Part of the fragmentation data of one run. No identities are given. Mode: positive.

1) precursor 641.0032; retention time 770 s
238.8954 (9), 248.9830 (9), 280.8836 (12), 368.9718 (13), 397.8834 (11), 457.2873 (5), 480.7098 (8), 495.1416 (7), 506.8224 (7), 520.0072 (9), 520.6385 (10), 537.6910 (11), 538.0048 (8), 540.0146 (11), 548.7019 (15), 560.8197 (8), 576.9909 (6), 577.7065 (6), 583.0093 (5), 590.7190 (6), 601.9790 (11), 602.0223 (100), 603.0386 (25), 609.4580 (5), 622.0297 (16)

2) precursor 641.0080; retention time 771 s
200.9159 (22), 282.8843 (30), 308.8274 (13), 341.3557 (33), 390.7319 (12), 392.8383 (17), 402.7874 (37), 451.1058 (15), 478.8083 (20), 480.6637 (15), 517.9974 (20), 538.0081 (22), 553.0042 (24), 585.0930 (18), 595.6482 (21), 601.9331 (21), 602.0132 (100), 603.0347 (74), 614.6382 (26), 617.9702 (35), 622.0369 (41), 636.0312 (12), 641.0023 (29)

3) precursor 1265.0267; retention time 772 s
282.8872 (5), 304.8977 (6), 413.2620 (6), 581.7101 (4), 622.0212 (12), 634.9813 (7), 642.6425 (5), 644.0112 (100), 644.0933 (6), 644.2346 (5), 645.0021 (18), 665.4365 (7), 713.9240 (4), 850.7484 (5), 881.5692 (4), 888.7348 (5), 1085.0535 (6), 1124.7836 (6), 1204.6473 (5)

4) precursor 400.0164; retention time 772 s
100.9726 (6), 105.0433 (6), 107.0311 (7), 115.9301 (8), 115.9576 (100), 116.9614 (10), 117.9589 (16), 123.9858 (7), 125.9897 (6), 131.9789 (7), 133.9689 (34), 151.9786 (14), 228.9003 (7), 229.9285 (11), 245.9398 (7), 247.9040 (6), 247.9345 (13), 247.9836 (7), 254.9196 (9), 269.9342 (8), 278.9649 (8), 286.9540 (7), 295.9787 (9), 296.9224 (9), 298.9521 (6), 298.9749 (6), 311.9496 (7), 316.9303 (6), 329.9499 (8), 331.9492 (12), 355.9587 (20), 356.9565 (9), 373.9613 (13), 393.9738 (22), 395.9729 (16), 397.9757 (8)

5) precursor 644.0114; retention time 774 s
250.9339 (8), 259.8777 (9), 271.9445 (12), 319.8068 (6), 320.7800 (7), 332.9228 (8), 352.0105 (5), 352.9633 (9), 373.9677 (21), 392.7261 (8), 404.1902 (9), 406.7705 (5), 411.7775 (8), 413.7261 (10), 415.9916 (9), 435.7903 (5), 435.9481 (6), 436.9767 (5), 437.7616 (9), 445.7839 (15), 464.8192 (9), 493.9199 (4), 497.0220 (6), 502.0004 (9), 519.9995 (9), 524.6438 (7), 538.0037 (9), 540.9866 (7), 579.9338 (8), 582.0210 (9), 602.0233 (75), 603.0434 (7), 624.0677 (4), 639.9570 (12), 644.0075 (100)

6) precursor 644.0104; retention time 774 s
258.9895 (12), 304.8294 (14), 309.9504 (7), 328.0397 (7), 329.9862 (12), 331.9643 (13), 337.1916 (5), 351.9332 (6), 351.9568 (10), 361.8044 (7), 373.9612 (8), 394.9625 (16), 408.2762 (8), 427.9949 (8), 428.6993 (7), 435.9506 (8), 455.9980 (10), 476.9797 (7), 501.9951 (13), 507.6551 (9), 517.9791 (6), 521.1996 (10), 558.0248 (10), 562.0690 (11), 566.2564 (6), 570.9947 (6), 578.5259 (6), 582.0074 (13), 582.0435 (7), 584.8219 (9), 602.0208 (46), 603.0123 (7), 608.6054 (6), 617.9683 (9), 639.9821 (7), 644.0111 (100)

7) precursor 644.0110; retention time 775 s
174.8969 (5), 264.8470 (8), 298.8749 (4), 300.7571 (4), 300.9941 (7), 302.8290 (6), 336.8499 (10), 348.7462 (6), 390.7763 (8), 411.9868 (5), 434.9761 (3), 453.7161 (7), 455.9763 (7), 469.1011 (7), 518.0059 (6), 522.0107 (9), 537.9898 (4), 582.0119 (15), 597.9561 (6), 597.9993 (4), 600.3270 (4), 601.9261 (6), 602.0126 (12), 602.9475 (3), 603.0393 (4), 615.9841 (6), 619.9874 (7), 622.0401 (12), 639.9351 (7), 640.0243 (5), 640.9781 (7), 644.0025 (100)

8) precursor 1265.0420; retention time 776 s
213.0726 (7), 247.1248 (7), 252.8655 (5), 456.7193 (4), 462.6630 (4), 536.8037 (4), 562.6172 (7), 586.0818 (5), 610.9203 (4), 622.0370 (14), 643.9461 (6), 644.0132 (100), 645.0084 (24), 679.9901 (7), 706.0043 (4), 721.9626 (8), 739.9460 (6), 854.4078 (6), 937.5032 (6)

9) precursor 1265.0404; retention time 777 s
448.7466 (4), 449.9472 (7), 516.8532 (5), 548.6080 (5), 621.9372 (5), 622.0310 (15), 623.0145 (6), 644.0104 (100), 645.0219 (15), 647.0250 (10), 686.9048 (9), 705.9742 (8), 860.8376 (5), 881.3226 (6), 888.3536 (4), 1066.5063 (7), 1127.3042 (6), 1142.7098 (8)

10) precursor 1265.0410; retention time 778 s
230.8872 (9), 288.9188 (9), 323.1134 (5), 460.7357 (8), 609.9436 (5), 614.3074 (13), 622.0236 (8), 622.0452 (9), 644.0097 (100), 644.9969 (9), 646.4468 (4), 658.6278 (6), 705.9676 (10), 951.3785 (6), 974.8136 (5), 1047.4805 (4), 1048.8972 (7), 1144.3590 (8), 1168.4069 (8), 1222.7760 (8)

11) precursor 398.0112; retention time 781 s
99.9966 (10), 115.9577 (100), 131.9744 (21), 133.9681 (62), 134.9646 (11), 180.0129 (8), 195.0632 (10), 210.9520 (9), 243.9324 (9), 248.9141 (10), 274.9161 (11), 277.9532 (8), 287.0005 (14), 287.9681 (10), 290.0029 (10), 295.9814 (17), 298.9764 (14), 307.9839 (8), 311.1797 (10), 314.0596 (10), 315.9871 (12), 316.9496 (10), 316.9883 (22), 317.9832 (24), 328.9772 (22), 331.9553 (13), 336.9833 (10), 337.9810 (15), 346.9798 (18), 353.9688 (9), 393.9784 (13)

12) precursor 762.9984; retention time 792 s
140.0665 (23), 311.9397 (10), 360.8684 (12), 393.9671 (15), 394.7812 (10), 439.8900 (10), 461.9819 (12), 475.9262 (12), 483.8921 (15), 519.9785 (16), 532.9058 (18), 535.9655 (11), 539.9969 (17), 602.0109 (62), 603.0076 (22), 604.0182 (12), 604.9974 (15), 608.0432 (11), 622.0239 (13), 623.0206 (11), 677.8826 (14), 677.9608 (89), 678.9372 (14), 682.6163 (12), 695.9367 (32), 695.9686 (37), 696.0865 (11), 696.9778 (13), 697.9539 (11), 705.9897 (15), 719.0335 (11), 719.9731 (11), 721.9371 (100), 722.2109 (13), 722.9492 (30), 739.9468 (45)

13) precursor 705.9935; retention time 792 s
374.6660 (8), 518.0011 (8), 571.7673 (11), 601.9199 (8), 602.0206 (21), 602.0700 (27), 619.9984 (11), 643.4999 (8), 643.9045 (6), 643.9481 (18), 644.0491 (100), 644.8483 (8)

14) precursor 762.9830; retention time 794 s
140.0618 (11), 175.9306 (15), 288.9281 (10), 349.0065 (18), 371.9625 (10), 372.9962 (11), 423.8923 (9), 455.9823 (9), 457.9720 (10), 459.7392 (13), 477.9723 (12), 483.9068 (10), 502.0178 (17), 517.9695 (12), 518.0112 (10), 519.9955 (9), 527.9020 (9), 540.0109 (18), 602.0237 (33), 603.0224 (14), 621.9072 (11), 622.0237 (31), 675.9800 (11), 677.9620 (100), 678.1309 (14), 678.9579 (27), 679.9761 (11), 693.9662 (11), 695.9777 (47), 697.9871 (13), 701.9337 (16), 719.9472 (17), 721.9526 (62), 722.9797 (11), 739.9738 (32), 740.9575 (13)

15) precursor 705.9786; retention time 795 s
356.7785 (8), 471.8079 (9), 479.9718 (7), 502.8407 (8), 571.9569 (7), 602.0174 (19), 603.0179 (16), 621.9487 (6), 622.0342 (24), 643.8721 (4), 644.0088 (100), 645.0196 (15), 685.9424 (7), 705.9807 (44)

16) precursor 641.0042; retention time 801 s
232.9261 (8), 308.9794 (15), 336.9433 (11), 406.9115 (9), 460.7502 (11), 462.8113 (12), 478.9730 (8), 490.8801 (7), 509.3936 (12), 515.7724 (6), 518.0051 (9), 534.7223 (11), 579.1337 (9), 582.0204 (21), 602.0229 (100), 602.1055 (10), 603.1103 (8), 617.9563 (10), 619.9813 (11), 637.8683 (11), 637.9982 (5)

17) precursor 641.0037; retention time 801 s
299.7532 (5), 320.9962 (20), 330.9901 (13), 393.9794 (8), 394.8868 (11), 425.1470 (17), 482.8391 (9), 518.0034 (12), 541.0013 (6), 542.0388 (21), 558.0012 (6), 558.0657 (9), 581.7433 (5), 582.0043 (9), 583.0241 (11), 602.0173 (100), 604.0398 (8), 611.7039 (8), 641.0098 (44)

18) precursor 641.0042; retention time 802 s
260.9400 (12), 438.7189 (14), 517.8667 (20), 518.0041 (15), 538.0164 (18), 582.0201 (14), 601.6283 (12), 601.8989 (9), 602.0246 (100), 603.0322 (15), 641.0134 (35)

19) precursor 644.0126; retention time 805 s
99.9934 (9), 263.9557 (6), 311.0013 (13), 414.9834 (11), 418.9002 (12), 455.0363 (5), 455.9281 (8), 459.9844 (5), 460.9728 (4), 494.7518 (8), 543.0063 (5), 549.9724 (6), 559.9576 (4), 582.0087 (6), 597.9673 (9), 599.4650 (6), 602.0175 (34), 604.0229 (11), 604.4398 (6), 606.2783 (5), 619.9896 (7), 623.9884 (9), 637.9714 (5), 644.0063 (100)

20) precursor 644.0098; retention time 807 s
142.9384 (12), 310.9328 (8), 312.9233 (8), 318.0005 (8), 385.2682 (9), 393.8737 (14), 436.0332 (9), 449.7489 (6), 455.9898 (13), 468.7388 (7), 517.0243 (6), 521.9976 (18), 541.9969 (10), 543.0056 (8), 554.9599 (9), 562.0288 (12), 582.0295 (7), 602.0176 (57), 638.0107 (9), 640.0026 (10), 644.0082 (100)

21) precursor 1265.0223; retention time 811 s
310.8422 (6), 496.6903 (8), 530.6710 (4), 592.7028 (5), 624.6264 (7), 643.8910 (6), 644.0042 (100), 644.9901 (11), 645.9673 (4), 654.6582 (8), 658.6658 (7), 692.9577 (10), 705.9827 (7), 711.8959 (7), 876.2819 (6), 950.3239 (5), 1078.8796 (7), 1105.2480 (6), 1195.5757 (5)

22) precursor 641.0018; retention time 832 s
320.0186 (9), 336.8515 (5), 339.4110 (5), 347.0331 (5), 352.9618 (7), 382.8469 (9), 395.0176 (10), 450.8307 (6), 454.0250 (6), 455.8402 (13), 457.9764 (8), 466.8776 (6), 477.9842 (7), 518.0168 (7), 525.1763 (8), 537.9963 (12), 540.0001 (5), 572.6363 (9), 573.0084 (8), 582.0134 (9), 602.0198 (100), 603.0222 (14), 604.0231 (14), 619.9632 (6), 622.0190 (5)

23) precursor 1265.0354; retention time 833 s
279.1129 (10), 459.2025 (10), 474.7777 (9), 503.6981 (7), 503.7436 (7), 613.8116 (8), 622.0403 (7), 643.6251 (6), 643.8447 (4), 644.0170 (100), 645.0206 (29), 715.9871 (7), 829.3330 (5), 868.6260 (10), 1081.1039 (10)

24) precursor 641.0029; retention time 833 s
125.9920 (31), 149.9463 (22), 243.0896 (19), 266.9991 (18), 332.9392 (13), 371.9210 (20), 414.7570 (16), 455.9997 (11), 459.1025 (32), 475.9765 (18), 486.6985 (12), 489.8630 (21), 539.9941 (32), 540.9909 (15), 562.0014 (16), 582.0013 (37), 583.0162 (22), 599.9736 (8), 602.0185 (100), 603.0172 (38), 603.6322 (14), 604.0293 (16), 637.9543 (8), 641.0091 (71)

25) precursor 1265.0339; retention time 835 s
292.9202 (9), 429.7016 (7), 530.7534 (10), 546.7523 (5), 564.6573 (7), 568.7593 (11), 607.6418 (8), 620.8093 (11), 622.0369 (10), 627.5419 (7), 636.6707 (4), 643.9407 (14), 644.0101 (100), 644.2715 (5), 645.0189 (35), 873.2697 (10), 930.0546 (5), 1075.4250 (16), 1100.7261 (5), 1158.6110 (5), 1168.7871 (10), 1201.4683 (4), 1248.9883 (7)

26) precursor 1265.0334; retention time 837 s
456.6583 (8), 502.7897 (9), 533.8026 (10), 538.6004 (6), 635.7367 (5), 644.0119 (100), 644.9782 (11), 645.0147 (15), 663.0195 (4), 953.1874 (5), 995.7597 (5), 1123.3975 (5)

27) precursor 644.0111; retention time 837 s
243.9211 (21), 269.9252 (13), 409.8914 (15), 449.6527 (11), 450.7843 (12), 458.8092 (9), 459.9651 (19), 476.9758 (12), 491.1462 (7), 519.9893 (13), 524.0202 (14), 534.6940 (14), 538.0099 (14), 539.0062 (9), 542.0128 (9), 562.0154 (23), 582.0164 (25), 583.0089 (18), 583.9512 (11), 599.8418 (10), 602.0264 (80), 603.0189 (14), 604.0332 (16), 604.7789 (11), 620.9582 (7), 631.4978 (12), 638.9831 (9), 639.9440 (16), 640.8810 (18), 644.0131 (100)

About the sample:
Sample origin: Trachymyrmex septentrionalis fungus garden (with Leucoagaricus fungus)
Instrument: maXis
Setting: Georgia (colony collection site)
Extract: dichloromethane-methanol 2:1
Latitude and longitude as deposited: 33.08 N, 81.77 W
Method: UPLC C18 reversed phase, maXis Q-TOF, ESI positive
Material: fungus garden
Health: healthy
Title: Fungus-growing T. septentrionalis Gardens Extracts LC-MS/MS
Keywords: Trachymyrmex septentrionalis
Repository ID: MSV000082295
